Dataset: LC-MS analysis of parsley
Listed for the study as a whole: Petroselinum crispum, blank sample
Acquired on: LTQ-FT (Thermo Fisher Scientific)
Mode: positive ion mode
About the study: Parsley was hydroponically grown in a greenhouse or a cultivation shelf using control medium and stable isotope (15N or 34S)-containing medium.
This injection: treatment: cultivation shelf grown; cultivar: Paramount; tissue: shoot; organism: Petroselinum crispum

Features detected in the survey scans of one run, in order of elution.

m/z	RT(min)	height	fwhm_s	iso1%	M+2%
717.427	51.74	1.6e5	12	36	10
821.366	51.74	1.5e5	10	46	14
866.496	51.78	1.1e6	15	37	11
442.265	51.78	5.7e5	18	18	2
664.313	51.80	1.9e5	15	60	-
425.093	51.89	2.3e5	16	13	-
598.271	51.91	1.9e5	14	26	-
721.233	51.94	1.3e6	14	33	7
695.181	52.01	1.0e6	15	28	7
827.202	52.28	7.0e5	15	39	10
793.218	52.28	1.9e5	16	39	10
579.245	52.41	1.9e5	12	32	4
533.195	52.47	1.5e5	15	27	4
797.192	52.53	4.3e5	15	40	10
849.245	52.61	1.9e5	20	39	10
1021.318	53.11	3.7e5	14	47	16
635.160	53.22	5.1e5	15	28	6
807.231	53.82	5.3e6	15	33	7
951.350	54.34	1.5e5	20	46	17
625.155	54.37	5.5e5	15	29	6
837.245	54.53	3.0e5	17	43	12
661.287	54.53	2.0e5	15	37	7
807.235	54.91	1.5e5	17	39	10
528.302	54.94	1.8e5	15	27	-
617.187	55.03	6.1e5	24	32	6
654.091	55.06	1.7e5	30	34	8
576.171	55.09	6.3e5	28	27	-
559.144	55.12	4.4e6	26	25	3
395.097	55.12	8.6e5	26	17	-
1117.285	55.12	5.5e5	22	60	22
951.351	55.16	3.3e5	17	51	15
631.276	55.69	2.3e5	15	34	5
1250.397	55.88	4.4e5	18	69	26
644.147	55.88	1.7e5	18	72	-
617.185	55.91	7.7e6	22	27	5
634.213	55.91	1.9e6	24	27	6
471.150	55.91	1.9e6	24	18	2
453.139	55.94	3.8e6	22	19	2
1233.369	55.94	1.8e6	18	64	25
1069.320	55.94	1.3e6	16	53	21
